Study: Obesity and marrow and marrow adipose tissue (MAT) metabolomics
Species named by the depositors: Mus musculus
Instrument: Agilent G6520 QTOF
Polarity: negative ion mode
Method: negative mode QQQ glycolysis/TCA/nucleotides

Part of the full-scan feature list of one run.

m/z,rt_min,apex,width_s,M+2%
331.104,12.65,6.1e2,10,-
372.137,12.65,5.1e2,32,-
635.362,12.65,5.0e2,22,-
490.276,12.65,3.8e2,6,-
241.217,12.67,4.4e2,15,-
663.346,12.67,4.4e2,10,-
174.956,12.69,8.2e2,21,-
462.275,12.69,7.0e2,11,-
585.340,12.69,6.1e2,30,-
463.265,12.70,6.5e2,8,-
317.100,12.70,4.5e2,5,-
514.293,12.70,3.7e2,11,-
356.998,12.70,3.2e2,13,-
472.248,12.72,7.1e2,13,-
277.144,12.72,3.6e2,6,-
141.018,12.74,5.4e2,7,-
276.053,12.74,4.7e2,8,-
504.288,12.74,4.5e2,14,-
380.978,12.74,3.9e2,6,-
314.910,12.74,3.6e2,7,-
396.868,12.75,6.7e2,17,-
505.277,12.75,4.6e2,21,-
530.316,12.75,3.9e2,19,-
491.278,12.75,3.0e2,9,-
502.263,12.77,5.5e2,26,-
389.120,12.77,4.7e2,5,-
282.252,12.77,4.6e2,31,-
446.233,12.79,5.8e2,39,-
294.893,12.79,5.8e2,7,-
352.857,12.80,4.8e2,17,-
671.334,12.80,2.9e2,10,-
527.282,12.82,6.3e2,20,-
173.958,12.82,5.9e2,47,-
367.066,12.82,4.0e2,11,-
269.245,12.82,3.5e2,8,-
402.999,12.84,6.9e2,62,-
306.071,12.84,6.3e2,12,-
172.842,12.84,5.3e2,25,-
460.232,12.84,4.2e2,17,-
337.901,12.84,3.7e2,13,-
463.270,12.85,7.6e2,20,-
272.888,12.85,5.8e2,18,-
59.014,12.85,4.3e2,4,-
356.996,12.85,4.1e2,11,-
468.237,12.85,3.9e2,6,-
326.023,12.87,8.2e2,8,-
316.062,12.87,5.6e2,17,-
421.221,12.87,4.4e2,11,-
390.134,12.87,3.9e2,6,-
358.154,12.87,3.4e2,18,-
474.251,12.89,3.6e2,11,-
294.888,12.90,5.1e2,10,-
396.863,12.90,4.8e2,10,-
372.133,12.90,3.2e2,11,-
153.869,12.92,5.8e2,66,-
663.351,12.92,3.9e2,7,-
174.841,12.92,3.9e2,13,-
388.136,12.93,6.2e2,6,-
502.256,12.93,5.6e2,26,-
288.071,12.93,5.2e2,8,-
485.273,12.93,4.9e2,12,-
176.046,12.95,7.0e2,77,-
311.905,12.95,6.9e2,39,-
514.292,12.95,3.2e2,11,-
330.921,12.97,6.1e2,6,-
347.094,12.97,5.1e2,9,-
543.289,12.97,3.9e2,13,-
314.904,12.97,3.7e2,9,-
472.254,12.98,7.0e2,12,-
396.869,12.98,6.2e2,5,-
635.365,12.98,4.6e2,7,-
404.993,12.98,4.3e2,14,-
697.350,12.98,4.1e2,24,-
360.140,12.98,4.0e2,12,-
442.871,12.98,3.7e2,8,-
431.178,12.98,3.6e2,13,-
261.057,13.00,5.3e2,19,-
389.119,13.00,4.0e2,18,-
419.220,13.00,3.2e2,13,-
227.203,13.02,6.4e2,21,-
458.226,13.02,4.4e2,25,-
505.276,13.02,4.4e2,11,-
155.864,13.02,3.7e2,10,-
532.309,13.02,3.2e2,13,-
463.269,13.03,7.2e2,13,-
331.106,13.03,5.6e2,16,-
527.276,13.03,4.1e2,24,-
545.294,13.03,3.4e2,15,-
168.990,13.05,5.7e2,18,-
291.095,13.05,3.5e2,8,-
515.283,13.07,8.5e2,47,-
444.243,13.07,7.8e2,43,-
462.265,13.08,4.9e2,20,-
317.098,13.08,4.3e2,18,-
306.071,13.08,4.0e2,6,-
488.279,13.10,8.3e2,4,-
421.226,13.10,7.0e2,9,-
325.185,13.10,5.7e2,23,-
352.861,13.10,5.6e2,54,-
365.886,13.10,5.4e2,7,-
433.296,13.10,4.6e2,21,-
341.034,13.10,4.5e2,28,-
388.133,13.12,5.7e2,19,-
309.098,13.12,4.6e2,7,-
505.286,13.12,4.3e2,7,-
367.885,13.12,3.9e2,7,-
500.256,13.12,3.2e2,13,-
396.864,13.13,6.9e2,11,-
663.344,13.13,6.4e2,43,-
367.282,13.13,2.9e2,10,-
530.313,13.15,7.7e2,11,-
289.912,13.15,6.3e2,9,-
404.996,13.15,3.2e2,5,-
119.035,13.17,7.5e2,147,-
471.941,13.17,4.8e2,7,-
211.931,13.17,3.8e2,15,-
514.298,13.18,4.6e2,8,-
460.237,13.18,3.6e2,10,-
488.279,13.20,7.2e2,6,-
326.023,13.22,8.2e2,45,-
331.103,13.22,6.2e2,17,-
293.891,13.22,5.9e2,57,-
316.065,13.23,5.1e2,19,-
309.103,13.23,4.1e2,13,-
270.901,13.25,6.7e2,4,-
212.930,13.25,4.6e2,12,-
367.066,13.25,3.8e2,9,-
396.868,13.27,7.2e2,28,-
471.947,13.27,6.6e2,5,-
517.277,13.27,6.3e2,50,-
530.322,13.27,4.8e2,8,-
418.227,13.27,2.9e2,7,-
531.291,13.30,5.7e2,17,-
311.903,13.30,5.7e2,5,-
288.070,13.30,4.4e2,12,-
505.280,13.30,4.1e2,13,-
277.142,13.30,3.9e2,13,-
59.014,13.32,7.7e2,5,-
348.876,13.32,7.1e2,29,-
462.266,13.32,4.9e2,19,-
289.908,13.33,7.7e2,29,-
227.202,13.33,6.1e2,25,-
306.077,13.33,6.1e2,19,-
372.140,13.33,4.3e2,27,-
442.864,13.33,4.1e2,9,-
661.370,13.33,4.0e2,19,-
502.266,13.35,4.6e2,18,-
485.267,13.35,2.9e2,10,-
314.906,13.37,5.0e2,9,-
253.017,13.37,4.7e2,6,-
488.277,13.38,7.5e2,11,-
311.906,13.38,6.4e2,25,-
282.253,13.38,5.2e2,28,-
261.055,13.38,4.5e2,10,-
460.232,13.38,4.2e2,9,-
116.930,13.38,3.9e2,7,-
665.334,13.38,3.8e2,15,-
294.892,13.40,5.3e2,32,-
174.955,13.42,8.5e2,47,-
433.299,13.42,5.2e2,13,-
463.267,13.43,8.1e2,24,-
504.288,13.43,3.7e2,14,-
341.034,13.45,6.3e2,8,-
388.136,13.45,5.6e2,34,-
531.302,13.45,4.9e2,10,-
473.265,13.45,4.0e2,39,-
306.075,13.48,6.6e2,19,-
421.222,13.48,4.0e2,15,-
462.273,13.50,5.9e2,14,-
663.353,13.50,4.4e2,7,-
201.800,13.50,3.1e2,8,-
241.218,13.52,5.5e2,17,-
530.315,13.52,4.8e2,30,-
504.278,13.52,4.6e2,8,-
671.338,13.52,4.3e2,54,-
92.928,13.52,3.1e2,5,-
389.127,13.53,6.4e2,16,-
562.035,13.53,6.2e2,12,-
402.998,13.55,6.5e2,120,-
173.958,13.55,6.3e2,70,-
288.066,13.55,4.6e2,16,-
473.273,13.55,4.3e2,8,-
330.920,13.55,3.4e2,5,-
331.100,13.56,4.6e2,21,-
407.281,13.56,4.0e2,16,-
486.256,13.58,7.7e2,113,-
442.869,13.58,4.7e2,35,-
415.175,13.58,2.9e2,8,-
136.892,13.60,7.2e2,16,-
458.224,13.60,4.3e2,11,-
665.329,13.60,4.1e2,20,-
279.232,13.61,8.4e2,8,-
491.273,13.61,3.7e2,13,-
253.023,13.63,5.3e2,14,-
347.088,13.63,5.0e2,12,-
153.867,13.63,4.7e2,6,-
338.898,13.63,4.4e2,7,-
433.297,13.65,5.3e2,12,-
697.353,13.65,4.7e2,6,-
372.137,13.65,4.4e2,5,-
